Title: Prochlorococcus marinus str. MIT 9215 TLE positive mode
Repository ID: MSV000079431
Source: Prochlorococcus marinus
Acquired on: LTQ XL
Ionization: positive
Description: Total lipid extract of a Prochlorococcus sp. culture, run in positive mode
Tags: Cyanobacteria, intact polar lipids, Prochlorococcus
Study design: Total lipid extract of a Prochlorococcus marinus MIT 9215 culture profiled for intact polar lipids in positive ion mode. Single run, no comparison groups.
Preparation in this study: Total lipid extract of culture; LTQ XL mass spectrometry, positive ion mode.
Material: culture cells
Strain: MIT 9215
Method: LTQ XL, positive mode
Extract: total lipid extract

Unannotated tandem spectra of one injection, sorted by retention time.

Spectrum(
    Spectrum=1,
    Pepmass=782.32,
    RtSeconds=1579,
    msms=[(285.227, 91), (286.272, 21), (309.307, 16), (311.271, 28), (511.258, 100), (512.235, 34), (519.441, 18), (520.487, 25), (521.465, 39), (537.277, 26)]
)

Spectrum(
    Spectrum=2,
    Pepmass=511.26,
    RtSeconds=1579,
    msms=[(190.890, 17), (208.958, 6), (211.091, 49), (212.201, 8), (229.140, 42), (230.206, 7), (265.089, 13), (285.221, 100), (286.288, 15), (327.272, 8)]
)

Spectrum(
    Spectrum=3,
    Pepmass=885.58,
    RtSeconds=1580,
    msms=[(469.329, 7), (524.471, 5), (541.243, 4), (542.131, 5), (631.392, 100), (632.380, 27), (657.426, 38), (658.415, 10), (723.558, 9), (724.538, 5)]
)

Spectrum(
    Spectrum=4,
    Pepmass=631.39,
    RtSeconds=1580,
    msms=[(347.076, 10), (363.136, 2), (365.066, 2), (403.234, 2), (405.208, 16), (406.119, 2), (421.320, 1), (469.314, 100), (470.383, 22), (487.421, 1)]
)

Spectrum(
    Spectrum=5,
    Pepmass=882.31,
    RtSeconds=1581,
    msms=[(285.259, 100), (286.332, 24), (311.287, 72), (312.285, 20), (521.478, 49), (522.457, 28), (538.500, 17), (539.270, 92), (540.296, 37), (700.745, 30)]
)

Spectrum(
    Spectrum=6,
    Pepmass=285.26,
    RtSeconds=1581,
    msms=[(80.886, 24), (95.046, 58), (97.064, 18), (109.058, 40), (111.056, 27), (122.993, 40), (137.018, 24), (211.096, 45), (229.168, 100), (230.224, 20)]
)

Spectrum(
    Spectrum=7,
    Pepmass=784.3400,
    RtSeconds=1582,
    msms=[(285.293, 81), (286.275, 20), (311.235, 31), (313.295, 51), (511.313, 100), (512.304, 35), (522.487, 24), (523.459, 92), (538.482, 19), (539.339, 39)]
)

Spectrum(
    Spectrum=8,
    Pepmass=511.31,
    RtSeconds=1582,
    msms=[(190.994, 10), (193.081, 2), (211.140, 39), (229.158, 35), (230.202, 6), (265.019, 14), (266.088, 3), (285.168, 100), (286.237, 15), (327.279, 8)]
)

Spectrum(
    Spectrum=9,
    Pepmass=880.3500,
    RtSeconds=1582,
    msms=[(283.281, 2), (285.289, 91), (311.269, 78), (447.362, 2), (521.521, 70), (538.424, 18), (539.174, 100), (683.630, 8), (699.784, 4), (700.773, 12)]
)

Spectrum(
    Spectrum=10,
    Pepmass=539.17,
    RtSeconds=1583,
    msms=[(211.122, 16), (219.207, 7), (229.264, 24), (237.249, 14), (255.247, 7), (285.329, 69), (286.190, 5), (311.286, 100), (313.135, 5), (521.436, 95)]
)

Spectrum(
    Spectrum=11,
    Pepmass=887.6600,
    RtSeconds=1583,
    msms=[(469.389, 7), (631.382, 100), (632.422, 44), (633.440, 8), (657.414, 27), (658.420, 15), (659.425, 15), (660.462, 4), (723.589, 6), (724.583, 5)]
)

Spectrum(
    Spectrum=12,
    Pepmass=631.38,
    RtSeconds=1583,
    msms=[(347.076, 11), (363.145, 2), (365.232, 1), (403.148, 2), (405.166, 17), (406.271, 4), (421.237, 1), (469.303, 100), (470.308, 34), (575.268, 1)]
)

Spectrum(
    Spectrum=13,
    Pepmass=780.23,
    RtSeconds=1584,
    msms=[(285.187, 95), (309.311, 28), (437.281, 6), (511.268, 100), (519.448, 65), (535.320, 32), (537.486, 6), (745.595, 14), (762.852, 4), (763.492, 4)]
)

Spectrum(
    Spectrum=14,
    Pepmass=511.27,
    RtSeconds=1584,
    msms=[(158.861, 3), (190.944, 12), (193.088, 3), (209.003, 5), (211.145, 39), (229.212, 44), (265.051, 14), (285.164, 100), (327.273, 12), (475.227, 7)]
)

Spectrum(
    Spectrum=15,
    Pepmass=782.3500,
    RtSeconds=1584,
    msms=[(285.237, 90), (286.295, 28), (309.186, 14), (311.335, 34), (511.297, 100), (512.272, 34), (519.495, 12), (520.453, 22), (521.565, 42), (537.286, 26)]
)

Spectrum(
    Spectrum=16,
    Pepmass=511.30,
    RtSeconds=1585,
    msms=[(190.923, 9), (211.050, 38), (212.113, 8), (229.135, 31), (230.215, 8), (265.074, 17), (285.183, 100), (286.300, 23), (327.315, 11), (328.349, 4)]
)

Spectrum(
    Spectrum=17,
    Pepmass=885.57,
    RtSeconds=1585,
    msms=[(469.286, 8), (495.419, 3), (542.107, 3), (629.370, 4), (631.391, 100), (632.363, 27), (657.356, 39), (658.399, 12), (723.561, 10), (724.672, 4)]
)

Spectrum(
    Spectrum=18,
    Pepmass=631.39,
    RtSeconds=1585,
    msms=[(243.081, 2), (347.095, 9), (363.256, 2), (365.184, 2), (403.173, 2), (405.174, 20), (406.219, 3), (469.277, 100), (470.298, 20), (487.315, 1)]
)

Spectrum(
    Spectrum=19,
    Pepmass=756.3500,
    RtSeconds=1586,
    msms=[(257.197, 10), (285.205, 73), (483.230, 16), (493.492, 13), (494.581, 9), (495.504, 68), (509.312, 10), (511.228, 100), (512.270, 12), (513.167, 9)]
)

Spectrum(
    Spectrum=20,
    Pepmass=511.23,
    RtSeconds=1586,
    msms=[(190.954, 13), (209.093, 5), (210.148, 4), (211.143, 37), (229.213, 51), (265.089, 15), (285.256, 100), (286.225, 7), (327.156, 11), (493.338, 12)]
)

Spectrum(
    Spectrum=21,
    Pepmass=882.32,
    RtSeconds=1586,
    msms=[(285.252, 100), (286.321, 25), (311.272, 85), (312.360, 20), (521.503, 51), (522.472, 26), (538.550, 28), (539.299, 97), (540.233, 37), (700.857, 21)]
)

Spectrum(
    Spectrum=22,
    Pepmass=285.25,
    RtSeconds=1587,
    msms=[(80.951, 40), (95.033, 62), (97.049, 33), (109.039, 48), (111.094, 21), (122.996, 43), (137.105, 36), (211.118, 52), (229.160, 100), (230.130, 16)]
)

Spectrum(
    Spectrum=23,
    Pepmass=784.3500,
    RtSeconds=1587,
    msms=[(285.233, 81), (286.265, 23), (311.314, 23), (313.313, 57), (511.282, 100), (512.305, 38), (522.677, 28), (523.538, 88), (539.322, 41), (540.835, 18)]
)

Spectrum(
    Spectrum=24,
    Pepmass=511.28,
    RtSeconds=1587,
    msms=[(190.972, 17), (211.127, 38), (229.217, 49), (230.192, 11), (265.050, 12), (285.281, 100), (286.289, 23), (327.374, 15), (328.255, 5), (493.291, 3)]
)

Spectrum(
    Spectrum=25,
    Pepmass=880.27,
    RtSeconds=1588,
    msms=[(285.289, 100), (311.273, 86), (313.327, 4), (521.465, 70), (538.007, 10), (538.649, 16), (539.296, 94), (683.378, 8), (700.049, 3), (700.807, 12)]
)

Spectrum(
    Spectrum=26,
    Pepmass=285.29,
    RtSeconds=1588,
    msms=[(80.972, 30), (94.936, 50), (96.916, 23), (103.058, 17), (109.002, 60), (111.047, 20), (123.145, 38), (137.049, 20), (211.179, 36), (229.171, 100)]
)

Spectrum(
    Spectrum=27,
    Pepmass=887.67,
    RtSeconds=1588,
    msms=[(469.367, 7), (631.380, 100), (632.398, 42), (633.407, 10), (657.418, 29), (658.402, 15), (659.371, 11), (660.487, 3), (723.574, 8), (724.631, 6)]
)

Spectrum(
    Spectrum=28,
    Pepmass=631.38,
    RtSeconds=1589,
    msms=[(347.188, 12), (348.211, 2), (363.116, 2), (365.202, 2), (403.177, 2), (405.173, 17), (406.245, 4), (468.278, 2), (469.300, 100), (470.338, 37)]
)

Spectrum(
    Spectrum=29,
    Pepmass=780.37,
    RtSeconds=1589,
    msms=[(285.242, 82), (309.260, 25), (437.304, 6), (511.338, 100), (518.591, 4), (519.534, 58), (535.280, 29), (537.471, 6), (745.496, 14), (763.435, 6)]
)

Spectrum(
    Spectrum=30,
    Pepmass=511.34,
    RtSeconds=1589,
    msms=[(190.963, 21), (193.177, 3), (211.162, 69), (223.135, 2), (229.263, 54), (265.067, 19), (285.209, 100), (327.237, 10), (475.082, 4), (493.242, 6)]
)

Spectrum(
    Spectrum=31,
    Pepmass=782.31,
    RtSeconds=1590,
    msms=[(285.205, 82), (286.258, 19), (309.278, 16), (311.356, 24), (511.269, 100), (512.297, 33), (519.397, 17), (520.451, 24), (521.548, 34), (537.311, 19)]
)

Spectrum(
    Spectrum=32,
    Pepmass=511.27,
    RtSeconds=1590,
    msms=[(190.945, 10), (209.076, 6), (211.072, 47), (212.099, 8), (229.228, 50), (230.215, 5), (265.027, 15), (285.196, 100), (327.342, 16), (493.296, 5)]
)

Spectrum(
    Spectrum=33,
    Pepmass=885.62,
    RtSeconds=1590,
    msms=[(469.430, 7), (495.368, 3), (629.388, 4), (631.374, 100), (632.391, 28), (657.365, 37), (658.416, 11), (659.370, 2), (723.539, 9), (724.653, 3)]
)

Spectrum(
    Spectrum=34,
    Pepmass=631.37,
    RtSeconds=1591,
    msms=[(347.214, 10), (363.190, 1), (365.242, 2), (403.217, 2), (405.152, 16), (406.176, 2), (469.354, 100), (470.410, 19)]
)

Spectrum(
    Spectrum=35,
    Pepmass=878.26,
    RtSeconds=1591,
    msms=[(537.360, 38), (577.641, 56), (620.271, 54), (809.652, 100), (841.313, 61), (843.964, 35), (846.154, 44), (859.358, 91), (860.017, 49), (861.697, 71)]
)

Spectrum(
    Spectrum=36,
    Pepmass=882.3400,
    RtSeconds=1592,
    msms=[(285.211, 98), (286.243, 22), (311.281, 70), (312.307, 18), (521.462, 52), (522.507, 27), (538.515, 21), (539.320, 100), (540.333, 26), (701.007, 24)]
)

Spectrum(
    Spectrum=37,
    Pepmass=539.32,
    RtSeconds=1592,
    msms=[(211.121, 10), (219.161, 7), (229.205, 12), (255.107, 7), (283.171, 7), (285.286, 65), (311.341, 100), (313.255, 3), (521.540, 66), (522.638, 14)]
)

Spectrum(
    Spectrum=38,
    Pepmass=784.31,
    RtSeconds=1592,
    msms=[(285.216, 74), (286.303, 21), (311.300, 28), (313.269, 56), (511.265, 100), (512.280, 31), (521.433, 22), (522.511, 22), (523.530, 93), (539.329, 38)]
)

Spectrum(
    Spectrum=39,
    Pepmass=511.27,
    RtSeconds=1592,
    msms=[(191.025, 13), (211.115, 71), (212.144, 10), (229.163, 45), (230.263, 7), (265.088, 13), (285.188, 100), (286.233, 26), (327.242, 12), (493.221, 4)]
)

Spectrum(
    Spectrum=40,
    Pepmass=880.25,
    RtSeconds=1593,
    msms=[(285.250, 100), (309.294, 6), (311.244, 71), (519.451, 8), (520.641, 6), (521.500, 67), (537.317, 15), (538.269, 7), (539.136, 93), (700.726, 13)]
)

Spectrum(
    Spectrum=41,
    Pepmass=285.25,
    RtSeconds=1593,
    msms=[(81.009, 33), (94.966, 77), (96.912, 25), (103.028, 17), (108.975, 54), (111.030, 21), (123.087, 43), (137.066, 30), (211.171, 48), (229.210, 100)]
)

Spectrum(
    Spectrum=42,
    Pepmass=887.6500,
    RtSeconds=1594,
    msms=[(469.392, 6), (629.391, 3), (631.348, 100), (632.405, 38), (633.423, 9), (657.431, 34), (658.413, 14), (659.423, 9), (723.568, 7), (724.567, 4)]
)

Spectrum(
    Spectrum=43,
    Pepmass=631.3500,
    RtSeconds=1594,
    msms=[(347.130, 10), (348.208, 2), (363.213, 2), (365.163, 1), (405.205, 18), (406.279, 4), (421.308, 1), (469.330, 100), (470.332, 29), (487.437, 1)]
)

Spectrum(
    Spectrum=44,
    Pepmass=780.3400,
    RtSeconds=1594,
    msms=[(235.157, 5), (285.241, 88), (309.226, 31), (437.247, 6), (511.256, 100), (519.405, 69), (535.222, 32), (537.348, 7), (745.449, 15), (763.364, 6)]
)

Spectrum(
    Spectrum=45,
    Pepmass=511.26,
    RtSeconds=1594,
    msms=[(190.921, 9), (209.066, 6), (211.152, 34), (229.152, 47), (265.013, 8), (285.196, 100), (327.260, 9), (369.383, 3), (475.426, 6), (493.421, 4)]
)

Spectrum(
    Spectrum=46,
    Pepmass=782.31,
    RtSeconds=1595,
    msms=[(285.261, 80), (286.280, 20), (309.292, 13), (311.285, 25), (511.279, 100), (512.273, 31), (519.471, 14), (520.540, 23), (521.486, 34), (537.287, 25)]
)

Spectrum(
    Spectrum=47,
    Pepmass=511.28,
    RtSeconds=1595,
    msms=[(191.014, 11), (211.074, 41), (212.092, 8), (229.209, 36), (265.070, 12), (285.213, 100), (286.246, 18), (327.340, 10), (475.426, 5), (493.193, 6)]
)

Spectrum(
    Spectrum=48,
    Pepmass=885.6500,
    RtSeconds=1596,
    msms=[(469.277, 7), (495.339, 3), (629.365, 5), (631.404, 100), (632.354, 26), (657.321, 37), (658.407, 11), (659.467, 3), (723.546, 8), (724.686, 3)]
)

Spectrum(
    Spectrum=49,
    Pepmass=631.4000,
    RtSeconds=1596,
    msms=[(243.121, 2), (347.129, 10), (363.057, 2), (365.268, 2), (403.161, 2), (405.173, 18), (406.220, 2), (469.301, 100), (470.402, 20), (575.447, 2)]
)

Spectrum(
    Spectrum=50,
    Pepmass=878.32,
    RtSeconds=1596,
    msms=[(283.306, 24), (285.307, 100), (309.266, 20), (519.588, 79), (537.296, 71), (577.517, 37), (579.696, 18), (635.446, 19), (841.796, 20), (859.433, 19)]
)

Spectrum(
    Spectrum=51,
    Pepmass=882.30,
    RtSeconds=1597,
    msms=[(285.244, 99), (286.204, 21), (311.224, 76), (312.269, 19), (521.441, 49), (522.549, 29), (539.128, 100), (540.213, 37), (631.478, 17), (700.733, 22)]
)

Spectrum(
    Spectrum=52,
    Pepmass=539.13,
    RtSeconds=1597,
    msms=[(211.178, 13), (219.130, 7), (229.252, 11), (237.230, 14), (255.156, 3), (283.199, 7), (285.318, 67), (286.341, 2), (311.257, 80), (521.519, 100)]
)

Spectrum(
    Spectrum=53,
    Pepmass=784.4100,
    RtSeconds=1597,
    msms=[(285.263, 77), (286.337, 20), (311.222, 14), (313.282, 65), (511.268, 85), (512.320, 29), (522.481, 23), (523.487, 100), (539.333, 48), (559.508, 20)]
)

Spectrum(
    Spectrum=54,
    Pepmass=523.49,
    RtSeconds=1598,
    msms=[(151.048, 14), (174.183, 13), (211.061, 71), (212.178, 10), (221.235, 14), (237.289, 45), (238.262, 29), (239.199, 100), (286.322, 24), (292.189, 12)]
)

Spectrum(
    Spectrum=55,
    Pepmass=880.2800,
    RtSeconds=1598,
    msms=[(285.210, 100), (309.284, 11), (311.238, 63), (519.465, 13), (521.583, 49), (536.910, 12), (537.603, 12), (538.431, 17), (539.180, 70), (700.315, 10)]
)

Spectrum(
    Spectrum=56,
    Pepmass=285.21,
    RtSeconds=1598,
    msms=[(80.989, 33), (85.025, 15), (95.065, 83), (96.979, 15), (109.007, 39), (111.039, 16), (123.037, 41), (136.947, 30), (211.175, 39), (229.207, 100)]
)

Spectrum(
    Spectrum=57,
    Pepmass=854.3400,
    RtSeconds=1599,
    msms=[(285.334, 35), (552.637, 35), (579.546, 62), (583.381, 100), (584.152, 32), (807.752, 74), (808.613, 36), (817.634, 40), (834.320, 40), (835.430, 54)]
)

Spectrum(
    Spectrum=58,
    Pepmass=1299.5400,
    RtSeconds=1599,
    msms=[(1086.365, 45), (1212.677, 38), (1229.987, 32), (1244.493, 36), (1247.539, 31), (1263.194, 59), (1264.099, 29), (1265.603, 36), (1279.293, 55), (1280.592, 100)]
)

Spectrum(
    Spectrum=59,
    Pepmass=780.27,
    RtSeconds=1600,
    msms=[(285.220, 89), (309.316, 26), (437.223, 7), (509.230, 4), (511.356, 100), (519.352, 64), (535.261, 30), (537.434, 5), (745.440, 14), (763.506, 4)]
)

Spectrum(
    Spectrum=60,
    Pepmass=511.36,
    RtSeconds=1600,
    msms=[(183.027, 3), (190.887, 21), (211.091, 49), (229.132, 44), (265.085, 14), (285.228, 100), (327.325, 17), (437.300, 3), (475.265, 3), (493.136, 3)]
)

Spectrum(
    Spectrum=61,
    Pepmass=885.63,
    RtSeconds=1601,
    msms=[(469.337, 7), (495.406, 3), (629.341, 8), (631.358, 100), (632.392, 30), (655.431, 7), (656.650, 5), (657.490, 32), (658.417, 9), (723.570, 8)]
)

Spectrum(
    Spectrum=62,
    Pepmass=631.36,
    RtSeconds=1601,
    msms=[(347.086, 9), (363.218, 2), (365.175, 2), (403.273, 2), (405.140, 19), (406.130, 4), (469.277, 100), (470.300, 23), (487.314, 1), (575.406, 2)]
)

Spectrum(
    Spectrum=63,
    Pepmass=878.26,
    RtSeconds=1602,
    msms=[(283.311, 17), (285.266, 100), (309.311, 47), (311.347, 15), (519.457, 78), (536.518, 9), (537.277, 84), (577.650, 9), (681.423, 18), (698.582, 11)]
)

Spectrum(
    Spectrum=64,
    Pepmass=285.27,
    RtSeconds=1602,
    msms=[(80.868, 3), (94.987, 35), (97.054, 22), (109.020, 27), (110.997, 34), (123.029, 12), (139.113, 8), (211.160, 13), (229.242, 100)]
)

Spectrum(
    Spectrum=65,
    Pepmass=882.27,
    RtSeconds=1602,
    msms=[(285.242, 99), (286.274, 25), (311.265, 82), (521.436, 60), (522.521, 24), (538.601, 33), (539.279, 100), (540.243, 36), (631.415, 51), (700.798, 30)]
)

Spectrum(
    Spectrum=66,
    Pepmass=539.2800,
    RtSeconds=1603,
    msms=[(211.124, 11), (229.281, 20), (237.239, 9), (255.163, 5), (285.262, 81), (311.218, 78), (312.373, 8), (520.554, 11), (521.544, 100), (522.669, 17)]
)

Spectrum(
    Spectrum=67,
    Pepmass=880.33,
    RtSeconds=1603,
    msms=[(285.208, 100), (286.273, 14), (309.255, 19), (311.284, 46), (519.492, 23), (520.491, 16), (521.565, 38), (537.383, 41), (538.419, 22), (539.264, 44)]
)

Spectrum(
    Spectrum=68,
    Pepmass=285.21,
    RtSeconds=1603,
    msms=[(80.926, 28), (94.977, 53), (97.038, 25), (102.966, 10), (108.945, 47), (111.065, 22), (123.087, 39), (136.912, 14), (211.105, 28), (229.253, 100)]
)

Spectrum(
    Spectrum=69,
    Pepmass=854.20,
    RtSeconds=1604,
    msms=[(283.250, 48), (285.266, 100), (510.988, 100), (512.155, 29), (551.549, 20), (579.656, 33), (583.391, 29), (673.745, 15), (835.027, 27), (835.813, 36)]
)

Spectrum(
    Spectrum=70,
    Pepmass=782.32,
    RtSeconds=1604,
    msms=[(285.240, 80), (286.245, 18), (309.227, 14), (311.268, 30), (511.271, 100), (512.298, 29), (519.497, 16), (520.496, 23), (521.457, 41), (537.327, 32)]
)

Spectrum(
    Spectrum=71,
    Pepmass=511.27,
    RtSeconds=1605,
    msms=[(191.042, 8), (211.121, 43), (212.094, 7), (229.178, 42), (230.187, 8), (265.051, 15), (285.284, 100), (286.236, 20), (327.197, 11), (493.316, 5)]
)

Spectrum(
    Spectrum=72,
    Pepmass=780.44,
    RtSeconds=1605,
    msms=[(285.225, 93), (309.217, 25), (437.232, 8), (511.278, 100), (519.381, 64), (535.309, 26), (536.564, 6), (745.587, 16), (762.737, 5), (763.533, 7)]
)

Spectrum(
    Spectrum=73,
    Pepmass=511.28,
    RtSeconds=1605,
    msms=[(191.005, 20), (192.221, 3), (211.223, 45), (229.279, 43), (247.032, 3), (265.079, 15), (285.337, 100), (327.380, 5), (437.282, 4), (493.213, 6)]
)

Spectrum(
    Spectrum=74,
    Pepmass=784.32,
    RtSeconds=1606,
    msms=[(285.238, 72), (286.283, 17), (311.204, 24), (313.249, 60), (511.296, 96), (512.302, 34), (521.513, 19), (522.512, 22), (523.479, 100), (539.313, 39)]
)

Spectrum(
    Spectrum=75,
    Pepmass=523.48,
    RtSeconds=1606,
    msms=[(151.037, 14), (159.123, 4), (193.195, 9), (211.182, 100), (212.065, 11), (229.231, 6), (239.000, 38), (285.312, 16), (286.219, 36), (505.538, 4)]
)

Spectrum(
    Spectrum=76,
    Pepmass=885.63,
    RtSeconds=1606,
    msms=[(469.373, 7), (629.381, 9), (631.355, 100), (632.375, 33), (633.377, 4), (655.401, 8), (656.448, 7), (657.410, 29), (658.435, 12), (723.555, 8)]
)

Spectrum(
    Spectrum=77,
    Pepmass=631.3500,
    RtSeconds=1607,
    msms=[(243.081, 1), (347.081, 10), (348.226, 2), (363.178, 2), (365.257, 1), (403.083, 2), (405.144, 16), (406.172, 4), (469.252, 100), (470.328, 22)]
)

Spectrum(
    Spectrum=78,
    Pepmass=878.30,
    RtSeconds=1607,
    msms=[(283.251, 11), (285.251, 100), (309.247, 40), (311.314, 15), (519.505, 63), (536.487, 12), (537.356, 58), (681.435, 17), (698.321, 5), (699.106, 8)]
)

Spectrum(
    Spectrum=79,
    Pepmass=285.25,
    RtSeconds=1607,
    msms=[(80.997, 38), (84.998, 11), (95.010, 39), (97.008, 22), (109.127, 37), (122.938, 41), (137.043, 24), (192.990, 18), (211.043, 49), (229.133, 100)]
)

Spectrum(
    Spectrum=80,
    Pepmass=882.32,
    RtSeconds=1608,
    msms=[(285.225, 87), (311.265, 61), (521.463, 48), (522.468, 23), (539.247, 100), (540.277, 23), (629.320, 22), (631.375, 81), (655.443, 28), (700.785, 26)]
)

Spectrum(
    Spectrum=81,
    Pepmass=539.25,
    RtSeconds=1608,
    msms=[(211.121, 6), (229.161, 11), (237.224, 11), (283.314, 6), (285.212, 56), (286.291, 5), (310.758, 7), (311.367, 61), (521.480, 100), (522.688, 7)]
)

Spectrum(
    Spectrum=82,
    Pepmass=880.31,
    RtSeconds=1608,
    msms=[(285.237, 100), (286.276, 21), (309.266, 36), (311.267, 30), (519.480, 32), (520.582, 21), (537.333, 54), (538.398, 35), (539.362, 16), (698.533, 14)]
)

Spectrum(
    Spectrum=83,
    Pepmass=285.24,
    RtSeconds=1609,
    msms=[(80.953, 35), (95.008, 82), (97.078, 38), (109.081, 51), (110.886, 36), (122.960, 68), (137.062, 27), (211.113, 49), (229.211, 100), (230.226, 18)]
)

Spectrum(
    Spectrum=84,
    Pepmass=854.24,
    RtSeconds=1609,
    msms=[(283.198, 55), (284.235, 20), (285.240, 100), (286.269, 33), (493.443, 41), (494.543, 36), (511.096, 87), (512.172, 54), (672.732, 21), (673.782, 15)]
)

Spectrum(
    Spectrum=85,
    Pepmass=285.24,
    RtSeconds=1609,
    msms=[(80.908, 22), (95.012, 53), (97.060, 25), (109.076, 69), (110.039, 16), (111.066, 18), (123.025, 28), (137.065, 18), (229.231, 100), (230.247, 19)]
)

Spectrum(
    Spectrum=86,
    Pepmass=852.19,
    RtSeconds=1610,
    msms=[(285.298, 35), (551.485, 64), (577.483, 100), (578.500, 30), (581.483, 33), (583.318, 64), (595.233, 33), (597.467, 42), (832.603, 36), (833.531, 73)]
)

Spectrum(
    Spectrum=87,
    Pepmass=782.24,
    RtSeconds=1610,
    msms=[(285.241, 86), (286.330, 18), (309.219, 15), (311.323, 28), (511.273, 100), (512.273, 32), (519.465, 19), (520.467, 19), (521.577, 36), (537.346, 26)]
)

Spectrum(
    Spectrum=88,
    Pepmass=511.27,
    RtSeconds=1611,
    msms=[(191.050, 14), (211.101, 41), (212.171, 6), (229.179, 38), (230.238, 8), (265.037, 13), (285.313, 100), (286.352, 17), (327.277, 5), (475.245, 3)]
)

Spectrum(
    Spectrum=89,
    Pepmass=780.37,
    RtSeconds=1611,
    msms=[(285.252, 100), (309.332, 30), (437.206, 7), (511.301, 100), (518.490, 7), (519.436, 70), (535.343, 31), (537.295, 6), (745.476, 15), (763.356, 18)]
)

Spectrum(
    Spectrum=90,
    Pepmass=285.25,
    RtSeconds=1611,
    msms=[(80.994, 24), (94.960, 24), (96.995, 9), (102.880, 8), (108.984, 31), (110.883, 8), (123.142, 20), (137.110, 21), (211.164, 23), (229.244, 100)]
)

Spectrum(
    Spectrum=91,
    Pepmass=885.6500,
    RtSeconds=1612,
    msms=[(469.316, 7), (629.402, 14), (630.616, 12), (631.392, 100), (632.384, 37), (655.381, 14), (656.407, 8), (657.421, 29), (658.389, 10), (723.567, 5)]
)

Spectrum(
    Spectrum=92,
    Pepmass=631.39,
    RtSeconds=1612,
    msms=[(347.219, 11), (348.159, 2), (363.098, 3), (403.204, 2), (405.171, 21), (406.264, 5), (468.341, 6), (469.321, 100), (470.421, 25), (487.391, 2)]
)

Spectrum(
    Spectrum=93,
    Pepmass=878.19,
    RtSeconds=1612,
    msms=[(283.271, 16), (285.234, 100), (309.212, 46), (311.254, 16), (517.467, 8), (519.449, 62), (535.409, 10), (537.165, 76), (681.453, 17), (699.057, 12)]
)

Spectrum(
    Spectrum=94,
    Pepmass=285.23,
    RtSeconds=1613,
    msms=[(80.914, 34), (88.951, 14), (94.999, 76), (96.939, 39), (109.042, 49), (110.920, 22), (122.943, 36), (137.056, 23), (211.142, 81), (229.280, 100)]
)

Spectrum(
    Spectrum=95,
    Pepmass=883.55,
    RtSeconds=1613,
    msms=[(285.210, 17), (523.510, 15), (540.551, 17), (629.390, 29), (630.538, 12), (631.444, 100), (632.520, 22), (655.416, 37), (657.337, 11), (721.502, 11)]
)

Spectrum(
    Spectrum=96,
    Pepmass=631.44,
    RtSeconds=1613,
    msms=[(347.192, 11), (363.122, 2), (365.081, 2), (403.158, 2), (405.205, 19), (406.171, 2), (467.555, 2), (468.396, 8), (469.365, 100), (470.346, 18)]
)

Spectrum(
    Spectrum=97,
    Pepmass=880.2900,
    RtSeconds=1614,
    msms=[(283.194, 14), (285.209, 100), (286.231, 20), (309.255, 38), (311.324, 18), (519.486, 39), (520.451, 19), (537.312, 76), (538.433, 23), (698.893, 22)]
)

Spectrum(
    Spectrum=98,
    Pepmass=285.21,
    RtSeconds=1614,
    msms=[(80.984, 48), (94.893, 75), (97.029, 25), (109.014, 48), (111.003, 16), (122.982, 22), (137.043, 16), (211.142, 52), (229.207, 100), (230.283, 24)]
)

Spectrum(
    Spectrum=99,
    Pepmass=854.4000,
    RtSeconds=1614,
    msms=[(283.217, 36), (284.203, 19), (285.225, 100), (286.227, 34), (493.513, 26), (494.499, 36), (495.451, 21), (511.090, 48), (512.123, 59), (513.106, 26)]
)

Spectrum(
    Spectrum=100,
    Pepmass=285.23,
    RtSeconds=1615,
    msms=[(80.917, 59), (95.005, 69), (109.009, 76), (123.005, 50), (137.142, 45), (192.118, 31), (210.217, 37), (211.118, 61), (229.224, 100), (230.281, 27)]
)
